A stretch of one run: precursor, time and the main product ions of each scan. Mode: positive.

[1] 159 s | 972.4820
ms2 = [
    (581.2419, 126),
    (637.3047, 1000),
    (638.3066, 87),
    (654.3309, 397),
    (655.3376, 26),
    (972.4802, 358)
]

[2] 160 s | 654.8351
ms2 = [
    (337.0245, 61),
    (393.0868, 57),
    (469.1185, 37),
    (525.1803, 185),
    (526.1841, 30),
    (581.2426, 627),
    (582.2471, 142),
    (637.3047, 1000),
    (638.3102, 522)
]

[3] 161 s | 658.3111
ms2 = [
    (529.1942, 41),
    (582.2474, 56),
    (583.2457, 49),
    (584.2531, 107),
    (585.2561, 239),
    (637.3087, 74),
    (638.3103, 144),
    (639.3094, 116),
    (640.3098, 148),
    (641.3190, 1000)
]

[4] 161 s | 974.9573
ms2 = [
    (581.2372, 119),
    (637.3048, 1000),
    (638.3074, 121),
    (639.3093, 59),
    (654.3305, 269),
    (655.3374, 35),
    (659.2874, 706),
    (660.2919, 49),
    (966.4423, 58),
    (974.9589, 930)
]

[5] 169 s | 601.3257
ms2 = [
    (71.0629, 191),
    (178.1118, 20),
    (334.1358, 37),
    (334.1603, 9),
    (341.3140, 28),
    (415.2542, 20),
    (416.2499, 20),
    (540.1981, 23),
    (541.2697, 35),
    (601.3256, 1000)
]

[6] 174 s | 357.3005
ms2 = [
    (59.0624, 122),
    (135.1146, 188),
    (247.2377, 341),
    (256.9637, 283),
    (265.2487, 262),
    (283.2623, 149),
    (296.9671, 152),
    (314.9736, 105),
    (339.2888, 333),
    (357.3023, 1000)
]

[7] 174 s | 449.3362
ms2 = [
    (59.0625, 318),
    (133.1013, 8),
    (363.2969, 19),
    (449.3367, 1000)
]

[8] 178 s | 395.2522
ms2 = [
    (59.0608, 85),
    (117.1030, 103),
    (160.9899, 80),
    (279.0690, 79),
    (307.2492, 55),
    (363.2784, 90),
    (377.1418, 138),
    (395.2569, 1000)
]

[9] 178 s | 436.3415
ms2 = [
    (88.1139, 142),
    (149.0218, 770),
    (217.0521, 327),
    (223.1089, 151),
    (261.1364, 196),
    (327.2832, 146),
    (377.1219, 504),
    (391.2812, 1000),
    (401.3427, 242),
    (419.3193, 206)
]

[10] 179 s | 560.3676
ms2 = [
    (88.1179, 70),
    (104.1094, 43),
    (146.9804, 26),
    (171.1026, 56),
    (287.1586, 36),
    (419.3497, 499),
    (501.2982, 1000),
    (519.2457, 121),
    (519.2714, 24),
    (543.3164, 124)
]

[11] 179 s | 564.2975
ms2 = [
    (443.2234, 608),
    (461.2383, 89),
    (504.2759, 1000),
    (547.3424, 33),
    (564.2976, 670)
]

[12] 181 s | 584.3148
ms2 = [
    (159.0798, 142),
    (219.1743, 96),
    (301.1436, 149),
    (371.2203, 74),
    (474.1180, 70),
    (483.1932, 131),
    (526.2558, 85),
    (526.2812, 67),
    (539.2521, 534),
    (584.3119, 1000)
]

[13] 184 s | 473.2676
ms2 = [
    (59.0624, 137),
    (88.1129, 100),
    (350.8592, 8),
    (366.9442, 5),
    (413.2659, 22),
    (430.3079, 10),
    (471.7441, 7),
    (471.7629, 6),
    (473.2645, 1000)
]

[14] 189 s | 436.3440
ms2 = [
    (149.0232, 311),
    (279.1560, 95),
    (329.2507, 50),
    (377.1180, 100),
    (377.1457, 53),
    (383.3277, 161),
    (391.2828, 348),
    (395.1093, 177),
    (419.3240, 94),
    (436.3466, 1000)
]

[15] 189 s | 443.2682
ms2 = [
    (301.1375, 21),
    (309.2091, 762),
    (323.2252, 1000),
    (324.2336, 47),
    (327.2220, 31),
    (341.2336, 36),
    (383.2459, 349),
    (383.2861, 34),
    (443.2682, 771)
]

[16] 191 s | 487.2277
ms2 = [
    (142.9413, 75),
    (175.0480, 85),
    (307.2491, 562),
    (329.2425, 123),
    (353.2010, 104),
    (367.2739, 488),
    (427.2946, 406),
    (427.3240, 146),
    (427.3604, 76),
    (487.2276, 1000)
]

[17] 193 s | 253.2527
ms2 = [
    (67.0567, 115),
    (95.0842, 123),
    (97.1039, 193),
    (141.0555, 133),
    (169.0973, 109),
    (211.1112, 122),
    (223.1191, 84),
    (235.2016, 129),
    (236.1723, 129),
    (253.2492, 1000)
]

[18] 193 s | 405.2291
ms2 = [
    (59.0655, 32),
    (253.2601, 34),
    (323.2242, 1000),
    (327.2369, 28),
    (327.2778, 54),
    (341.2343, 116),
    (345.2134, 164),
    (345.3051, 54),
    (364.2499, 131),
    (405.2274, 839)
]

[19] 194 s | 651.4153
ms2 = [
    (59.0609, 33),
    (307.1821, 15),
    (307.2499, 41),
    (345.2132, 53),
    (367.2780, 98),
    (399.2952, 115),
    (577.4979, 15),
    (591.5125, 23),
    (633.5327, 88),
    (651.4141, 1000)
]

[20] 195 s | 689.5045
ms2 = [
    (345.2151, 206),
    (405.2269, 45),
    (629.4769, 1000),
    (647.4866, 34),
    (689.5067, 426)
]

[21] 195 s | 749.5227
ms2 = [
    (367.2869, 61),
    (391.2121, 46),
    (405.2292, 74),
    (405.3140, 33),
    (437.2539, 40),
    (465.2467, 226),
    (615.4601, 121),
    (629.4761, 359),
    (689.4975, 683),
    (749.5193, 1000)
]

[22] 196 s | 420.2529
ms2 = [
    (221.1486, 31),
    (313.0050, 82),
    (325.0430, 143),
    (336.1798, 56),
    (338.2004, 1000),
    (356.2121, 42),
    (367.3310, 50),
    (379.2277, 208),
    (385.3162, 35),
    (403.1482, 36)
]

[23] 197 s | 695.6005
ms2 = [
    (59.0624, 20),
    (350.3018, 57),
    (351.3078, 1000),
    (368.2861, 21),
    (635.4947, 26),
    (695.6003, 448)
]

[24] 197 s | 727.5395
ms2 = [
    (309.2101, 97),
    (323.2282, 63),
    (383.2507, 52),
    (443.2676, 162),
    (607.4970, 99),
    (667.5173, 1000),
    (727.5338, 125)
]

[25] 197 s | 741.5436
ms2 = [
    (397.2893, 56),
    (414.2696, 36),
    (457.1860, 24),
    (668.5198, 59),
    (681.4160, 49),
    (681.5002, 63),
    (681.5338, 67),
    (683.4844, 25),
    (724.4564, 30),
    (741.5371, 1000)
]

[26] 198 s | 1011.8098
ms2 = [
    (309.2089, 20),
    (635.4902, 29),
    (653.5007, 24),
    (667.5151, 550),
    (727.4440, 16),
    (727.5317, 45),
    (727.5646, 37),
    (951.6957, 56),
    (951.7842, 16),
    (1011.8008, 1000)
]

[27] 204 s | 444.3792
ms2 = [
    (59.0637, 211),
    (311.2925, 137),
    (323.2232, 53),
    (324.2267, 186),
    (325.3073, 48),
    (384.2356, 47),
    (395.3507, 144),
    (427.3735, 67),
    (427.3904, 55),
    (444.3831, 1000)
]

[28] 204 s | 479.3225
ms2 = [
    (59.0627, 81),
    (88.1126, 1000),
    (89.1154, 222),
    (419.2495, 22),
    (479.3295, 304)
]

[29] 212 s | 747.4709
ms2 = [
    (177.0900, 101),
    (276.0981, 76),
    (400.1481, 64),
    (506.1915, 334),
    (562.2498, 405),
    (618.3182, 991),
    (649.5009, 64),
    (674.3821, 390),
    (730.4303, 229),
    (747.4766, 1000)
]

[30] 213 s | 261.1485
ms2 = [
    (98.9749, 1000),
    (99.9783, 347),
    (140.0039, 523),
    (141.0034, 401),
    (158.9959, 300),
    (159.9990, 348),
    (160.0389, 195),
    (172.0972, 182),
    (201.0292, 295),
    (244.1201, 217)
]

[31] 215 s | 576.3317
ms2 = [
    (119.0856, 242),
    (133.0643, 90),
    (149.0251, 46),
    (263.1338, 62),
    (279.1540, 64),
    (307.1087, 83),
    (397.2017, 104),
    (411.1877, 111),
    (531.2780, 980),
    (576.3339, 1000)
]

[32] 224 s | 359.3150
ms2 = [
    (128.9535, 105),
    (234.9171, 92),
    (267.2669, 167),
    (298.9561, 113),
    (299.3143, 156),
    (301.1426, 945),
    (341.3032, 504),
    (341.3678, 93),
    (342.0987, 1000),
    (342.3020, 78)
]

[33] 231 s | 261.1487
ms2 = [
    (98.9773, 1000),
    (99.9777, 442),
    (140.0010, 356),
    (158.9974, 343),
    (159.0285, 472),
    (160.0336, 473),
    (201.0202, 217),
    (201.0546, 289),
    (243.1274, 212),
    (261.1523, 220)
]

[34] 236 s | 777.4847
ms2 = [
    (179.1063, 56),
    (219.1730, 348),
    (524.2827, 119),
    (592.2621, 71),
    (648.3293, 325),
    (662.6027, 59),
    (704.3669, 67),
    (704.3953, 125),
    (742.4377, 52),
    (777.4885, 1000)
]

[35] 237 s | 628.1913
ms2 = [
    (223.0629, 211),
    (266.9990, 144),
    (281.0510, 164),
    (341.0179, 144),
    (355.0701, 792),
    (371.1002, 1000),
    (429.0887, 128),
    (445.1198, 264),
    (593.1567, 83),
    (628.1953, 817)
]

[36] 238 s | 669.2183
ms2 = [
    (59.0627, 106),
    (219.1744, 53),
    (279.0968, 43),
    (413.2704, 28),
    (528.9234, 11),
    (546.8412, 13),
    (596.3491, 14),
    (609.2313, 16),
    (652.3649, 20),
    (669.2220, 1000)
]

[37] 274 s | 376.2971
ms2 = [
    (256.9653, 43),
    (267.2670, 56),
    (291.1975, 17),
    (341.2361, 12),
    (341.2649, 16),
    (341.3057, 164),
    (358.3463, 11),
    (359.2018, 11),
    (359.3105, 149),
    (376.2977, 1000)
]

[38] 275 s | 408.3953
ms2 = [
    (71.0868, 25),
    (113.1337, 25),
    (149.0230, 1000),
    (167.0331, 155),
    (261.1468, 42),
    (279.1604, 106),
    (391.2831, 809),
    (408.3907, 97)
]

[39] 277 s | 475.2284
ms2 = [
    (147.0195, 74),
    (148.0227, 37),
    (335.1787, 47),
    (361.0952, 39),
    (362.1001, 33),
    (363.1030, 65),
    (417.1569, 122),
    (418.1647, 303),
    (419.1661, 1000),
    (475.2281, 816)
]

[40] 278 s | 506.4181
ms2 = [
    (88.1123, 499),
    (147.0163, 77),
    (227.1980, 70),
    (321.0288, 463),
    (377.0927, 799),
    (433.1547, 464),
    (489.2157, 933),
    (489.2469, 57),
    (489.3151, 199),
    (506.4167, 1000)
]

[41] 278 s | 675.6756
ms2 = [
    (184.0741, 642),
    (185.0782, 231),
    (285.1721, 132),
    (338.3464, 1000),
    (397.2847, 218),
    (577.5013, 225),
    (577.5260, 376),
    (643.2825, 198),
    (643.3138, 158),
    (643.4802, 317)
]

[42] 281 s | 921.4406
ms2 = [
    (301.1399, 172),
    (643.2910, 1000),
    (921.4436, 733)
]

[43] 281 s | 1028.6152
ms2 = [
    (391.2839, 30),
    (509.1884, 28),
    (565.2471, 53),
    (621.3098, 1000),
    (638.3366, 655),
    (1028.6089, 355)
]

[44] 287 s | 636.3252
ms2 = [
    (279.1071, 156),
    (453.1282, 194),
    (509.1828, 268),
    (565.2241, 146),
    (565.2651, 222),
    (619.2675, 119),
    (619.2926, 380),
    (619.3170, 74),
    (621.3139, 1000),
    (636.3243, 81)
]

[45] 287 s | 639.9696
ms2 = [
    (223.0517, 47),
    (336.1802, 52),
    (454.1248, 78),
    (509.1833, 85),
    (510.1883, 290),
    (511.1917, 167),
    (566.2501, 206),
    (567.2535, 174),
    (622.3130, 726),
    (623.3162, 1000)
]

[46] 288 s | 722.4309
ms2 = [
    (102.1284, 302),
    (509.1815, 66),
    (565.2466, 49),
    (621.3102, 912),
    (722.4247, 1000)
]

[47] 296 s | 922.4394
ms2 = [
    (301.1413, 268),
    (302.1441, 126),
    (643.2929, 262),
    (644.2964, 534),
    (922.4490, 1000)
]

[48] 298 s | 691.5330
ms2 = [
    (184.0724, 99),
    (301.1407, 300),
    (413.2656, 1000),
    (576.5012, 22),
    (691.5359, 422)
]

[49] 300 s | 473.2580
ms2 = [
    (59.0628, 195),
    (147.0185, 56),
    (301.1402, 70),
    (305.0282, 39),
    (361.0935, 101),
    (361.2074, 41),
    (413.2640, 961),
    (414.2755, 65),
    (417.1609, 630),
    (473.2602, 1000)
]

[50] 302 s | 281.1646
ms2 = [
    (94.0391, 20),
    (121.0296, 47),
    (122.0334, 42),
    (149.0234, 565),
    (150.0262, 712),
    (151.0278, 1000),
    (205.0855, 23),
    (206.0905, 75),
    (207.0906, 190),
    (281.1657, 250)
]

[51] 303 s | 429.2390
ms2 = [
    (59.0646, 13),
    (165.0946, 30),
    (309.1804, 10),
    (371.1581, 7),
    (383.3277, 37),
    (429.2420, 1000)
]

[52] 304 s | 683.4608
ms2 = [
    (59.0635, 36),
    (301.1416, 24),
    (494.3890, 72),
    (545.2804, 11),
    (567.2480, 27),
    (621.2289, 12),
    (622.3040, 16),
    (623.3162, 189),
    (642.2667, 16),
    (683.4653, 1000)
]

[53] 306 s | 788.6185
ms2 = [
    (184.0738, 108),
    (262.2471, 14),
    (599.5062, 124),
    (603.5364, 235),
    (608.5629, 13),
    (708.5771, 152),
    (728.4166, 17),
    (770.6260, 27),
    (771.5178, 29),
    (788.6151, 1000)
]

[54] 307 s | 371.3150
ms2 = [
    (59.0608, 261),
    (111.0456, 150),
    (129.0534, 511),
    (147.0658, 394),
    (166.9515, 143),
    (268.9768, 130),
    (354.3396, 194),
    (354.3776, 238),
    (355.2191, 119),
    (371.3183, 1000)
]

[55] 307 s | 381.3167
ms2 = [
    (88.1149, 26),
    (102.1277, 590),
    (103.1288, 238),
    (133.0975, 149),
    (147.1142, 20),
    (147.1288, 27),
    (149.0343, 41),
    (173.0966, 101),
    (245.2255, 1000),
    (279.0932, 37)
]

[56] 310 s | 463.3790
ms2 = [
    (59.0623, 22),
    (257.1870, 23),
    (301.1257, 25),
    (342.0263, 27),
    (350.3165, 9),
    (430.0757, 91),
    (445.3629, 31),
    (446.1122, 10),
    (446.1278, 67),
    (463.3810, 1000)
]

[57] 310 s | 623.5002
ms2 = [
    (119.0872, 13),
    (438.1297, 18),
    (493.1985, 15),
    (494.1927, 33),
    (511.1856, 32),
    (550.2501, 16),
    (606.3131, 118),
    (606.3492, 23),
    (606.4252, 79),
    (623.4973, 1000)
]

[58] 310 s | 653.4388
ms2 = [
    (119.0850, 159),
    (301.1367, 69),
    (302.1434, 79),
    (524.2053, 65),
    (580.2592, 83),
    (583.1005, 1000),
    (583.1522, 103),
    (636.3220, 173),
    (636.3481, 187),
    (653.4459, 683)
]

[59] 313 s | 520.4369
ms2 = [
    (88.1118, 448),
    (102.1291, 43),
    (351.2965, 128),
    (369.2975, 47),
    (414.2621, 34),
    (414.2785, 27),
    (443.2705, 49),
    (503.3146, 204),
    (503.3754, 120),
    (520.4360, 1000)
]

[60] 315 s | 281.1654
ms2 = [
    (121.0276, 43),
    (122.0322, 46),
    (123.0334, 45),
    (149.0220, 635),
    (150.0255, 851),
    (151.0272, 1000),
    (205.0841, 27),
    (206.0860, 89),
    (207.0890, 190),
    (281.1623, 252)
]

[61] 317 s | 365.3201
ms2 = [
    (59.0597, 18),
    (137.1294, 11),
    (142.0791, 16),
    (149.0262, 24),
    (157.1033, 113),
    (159.1134, 56),
    (174.1301, 17),
    (305.1897, 17),
    (320.2907, 116),
    (365.3192, 1000)
]

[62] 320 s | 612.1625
ms2 = [
    (184.0749, 70),
    (223.0673, 161),
    (266.9949, 117),
    (281.0512, 505),
    (297.0835, 436),
    (299.0673, 60),
    (355.0729, 620),
    (595.1234, 110),
    (595.3067, 105),
    (612.1646, 1000)
]

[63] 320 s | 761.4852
ms2 = [
    (184.0743, 154),
    (219.1739, 58),
    (575.5046, 133),
    (576.5065, 1000),
    (620.4819, 57)
]

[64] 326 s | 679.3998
ms2 = [
    (59.0623, 85),
    (184.0725, 1000),
    (185.0745, 194),
    (621.3456, 65)
]

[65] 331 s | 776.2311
ms2 = [
    (223.0636, 39),
    (281.0516, 94),
    (341.0186, 78),
    (355.0694, 200),
    (371.1009, 271),
    (429.0907, 129),
    (445.1224, 150),
    (503.1044, 93),
    (741.1959, 117),
    (776.2330, 1000)
]

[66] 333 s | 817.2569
ms2 = [
    (59.0636, 83),
    (179.1036, 84),
    (184.0657, 51),
    (219.1749, 180),
    (674.5115, 64),
    (759.5764, 49),
    (800.5314, 291),
    (806.4810, 101),
    (806.5140, 101),
    (817.2615, 1000)
]

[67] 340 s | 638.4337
ms2 = [
    (88.1129, 156),
    (223.0516, 28),
    (279.1161, 24),
    (335.1735, 35),
    (432.1809, 25),
    (453.1224, 50),
    (509.1875, 172),
    (565.2482, 135),
    (621.3104, 1000),
    (638.4300, 890)
]

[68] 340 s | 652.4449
ms2 = [
    (101.1086, 47),
    (102.1274, 248),
    (301.1376, 19),
    (439.1907, 38),
    (495.2678, 155),
    (551.3232, 72),
    (551.3415, 75),
    (617.5588, 68),
    (635.3604, 82),
    (652.4446, 1000)
]

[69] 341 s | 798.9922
ms2 = [
    (149.0195, 167),
    (264.2610, 294),
    (327.2838, 131),
    (391.2840, 1000),
    (613.5125, 996),
    (613.5494, 265),
    (614.5074, 348),
    (615.5104, 154),
    (625.5005, 129),
    (780.6385, 462)
]

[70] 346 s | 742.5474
ms2 = [
    (184.0724, 23),
    (313.2723, 75),
    (553.5037, 36),
    (559.4877, 34),
    (599.5021, 938),
    (627.5303, 52),
    (683.4780, 77),
    (725.5151, 156),
    (742.5432, 1000)
]

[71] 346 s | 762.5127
ms2 = [
    (577.5177, 1000),
    (621.4875, 291),
    (704.5260, 25),
    (762.5215, 800)
]

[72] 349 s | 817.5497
ms2 = [
    (179.1051, 47),
    (184.0723, 101),
    (219.1734, 268),
    (628.5389, 63),
    (688.4001, 78),
    (730.5372, 81),
    (744.4590, 65),
    (759.5666, 171),
    (799.6487, 86),
    (817.5452, 1000)
]

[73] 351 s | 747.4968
ms2 = [
    (184.0732, 625),
    (185.0758, 125),
    (308.2928, 62),
    (309.2959, 82),
    (562.5237, 60),
    (576.5095, 284),
    (604.5358, 82),
    (621.4866, 144),
    (730.5602, 117),
    (747.4999, 1000)
]

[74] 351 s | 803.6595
ms2 = [
    (184.0727, 165),
    (219.1744, 304),
    (220.1771, 225),
    (221.1802, 57),
    (413.2661, 113),
    (620.4805, 28),
    (641.6249, 40),
    (744.4731, 27),
    (786.5323, 113),
    (803.6516, 1000)
]

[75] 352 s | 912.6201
ms2 = [
    (184.0732, 36),
    (652.5259, 21),
    (727.5631, 1000),
    (854.5687, 441)
]

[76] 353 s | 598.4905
ms2 = [
    (122.0263, 72),
    (279.2337, 23),
    (297.2426, 61),
    (314.2525, 63),
    (342.2424, 148),
    (342.2618, 47),
    (360.2550, 229),
    (563.4468, 27),
    (581.5067, 92),
    (598.4875, 1000)
]

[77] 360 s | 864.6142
ms2 = [
    (184.0727, 52),
    (679.5645, 1000),
    (806.5681, 611)
]

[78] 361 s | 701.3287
ms2 = [
    (184.0728, 1000),
    (264.2668, 224),
    (265.2723, 113),
    (389.2630, 99),
    (520.5063, 127),
    (521.5073, 328),
    (575.5057, 109),
    (603.5231, 207),
    (660.2930, 146),
    (683.5648, 669)
]

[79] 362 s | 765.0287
ms2 = [
    (184.0730, 49),
    (337.2734, 119),
    (338.2770, 22),
    (579.5249, 94),
    (603.5342, 258),
    (623.5032, 1000),
    (624.5070, 566),
    (706.5384, 70),
    (721.5140, 29),
    (765.0317, 435)
]

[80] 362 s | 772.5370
ms2 = [
    (339.2893, 48),
    (386.2470, 38),
    (387.2878, 76),
    (574.5551, 67),
    (587.5356, 40),
    (592.5673, 105),
    (603.5356, 87),
    (631.5057, 71),
    (754.6166, 223),
    (772.5350, 1000)
]

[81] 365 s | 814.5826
ms2 = [
    (184.0729, 25),
    (341.3056, 27),
    (342.3081, 34),
    (627.5356, 101),
    (628.5383, 138),
    (629.5453, 1000),
    (673.5196, 126),
    (756.5544, 85)
]

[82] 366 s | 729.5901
ms2 = [
    (125.0001, 18),
    (146.9818, 21),
    (184.0730, 451),
    (524.4743, 45),
    (546.4580, 78),
    (669.4448, 19),
    (670.4508, 138),
    (711.5786, 49),
    (727.2585, 18),
    (729.5813, 1000)
]

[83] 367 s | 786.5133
ms2 = [
    (184.0726, 48),
    (263.0523, 12),
    (264.0499, 14),
    (601.5186, 315),
    (645.4883, 53),
    (728.5084, 30),
    (728.5418, 19),
    (743.4629, 32),
    (768.5845, 14),
    (786.5152, 1000)
]

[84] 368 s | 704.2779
ms2 = [
    (124.9985, 24),
    (184.0726, 1000),
    (185.0769, 118),
    (282.2796, 35),
    (686.5705, 33)
]

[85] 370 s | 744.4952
ms2 = [
    (184.0728, 1000),
    (285.2425, 366),
    (311.2579, 183),
    (337.2745, 330),
    (547.4713, 836),
    (565.4819, 241),
    (601.5179, 79),
    (603.5290, 178),
    (685.4184, 350),
    (726.5812, 311)
]

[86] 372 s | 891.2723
ms2 = [
    (613.5539, 500),
    (614.5581, 923),
    (705.5814, 378),
    (706.5839, 1000),
    (832.5776, 46),
    (833.5930, 78),
    (873.5823, 110),
    (874.5871, 511),
    (891.2784, 349)
]

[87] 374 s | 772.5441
ms2 = [
    (336.2890, 58),
    (339.2898, 333),
    (385.2740, 200),
    (388.2610, 107),
    (434.2675, 28),
    (587.5396, 31),
    (629.5409, 18),
    (631.5059, 74),
    (754.5266, 18),
    (772.5381, 1000)
]

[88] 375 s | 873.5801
ms2 = [
    (184.0738, 123),
    (613.5559, 1000),
    (614.5900, 28),
    (649.5223, 22),
    (688.6264, 216),
    (732.5690, 26),
    (776.6594, 34),
    (856.5980, 34)
]

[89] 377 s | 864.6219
ms2 = [
    (184.0728, 89),
    (679.5650, 218),
    (806.5693, 1000)
]

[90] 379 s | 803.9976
ms2 = [
    (184.0719, 1000),
    (604.5381, 142),
    (618.5475, 709),
    (621.4841, 470),
    (623.6190, 116),
    (732.5630, 157),
    (745.4749, 671),
    (783.5602, 180),
    (784.5763, 205),
    (785.6252, 126)
]

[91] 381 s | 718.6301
ms2 = [
    (124.9995, 43),
    (184.0727, 1000),
    (185.0759, 347),
    (577.5162, 129),
    (700.5825, 99),
    (716.3033, 55)
]

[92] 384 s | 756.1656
ms2 = [
    (184.0734, 1000),
    (185.0786, 66),
    (550.4984, 88),
    (572.4887, 69),
    (576.5568, 60),
    (696.4538, 55),
    (731.5996, 78),
    (732.5522, 56),
    (738.5828, 135),
    (753.5909, 46)
]

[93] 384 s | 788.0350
ms2 = [
    (184.0732, 56),
    (603.5344, 1000)
]

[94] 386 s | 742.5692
ms2 = [
    (184.0732, 48),
    (313.2749, 32),
    (314.2780, 40),
    (599.4991, 84),
    (600.5060, 151),
    (601.5123, 1000),
    (627.5368, 26)
]

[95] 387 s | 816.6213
ms2 = [
    (184.0740, 111),
    (631.5672, 1000),
    (675.5356, 124),
    (758.5719, 974)
]

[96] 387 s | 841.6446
ms2 = [
    (184.0736, 35),
    (655.5657, 105),
    (656.5698, 1000),
    (700.5344, 170),
    (758.5665, 49),
    (782.5649, 29),
    (783.5725, 343)
]

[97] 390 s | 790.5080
ms2 = [
    (265.2524, 20),
    (339.2895, 24),
    (341.3042, 21),
    (352.2845, 38),
    (603.6201, 22),
    (605.5480, 1000),
    (649.5180, 124),
    (732.5521, 22)
]

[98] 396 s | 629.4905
ms2 = [
    (149.0745, 41),
    (422.4025, 152),
    (499.4290, 1000),
    (611.4759, 360),
    (629.4933, 323)
]

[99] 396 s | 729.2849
ms2 = [
    (184.0717, 409),
    (264.2662, 362),
    (265.2702, 281),
    (390.2703, 285),
    (547.5002, 267),
    (548.5266, 743),
    (549.5443, 955),
    (566.5529, 1000),
    (567.5413, 650),
    (711.5910, 412)
]

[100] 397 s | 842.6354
ms2 = [
    (184.0740, 89),
    (657.5789, 658),
    (784.5859, 1000)
]

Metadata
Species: Mus musculus
Treatment: high-fat diet
Material: sciatic nerve
Time: 16 weeks of age
Strain: C57BL/6
Project: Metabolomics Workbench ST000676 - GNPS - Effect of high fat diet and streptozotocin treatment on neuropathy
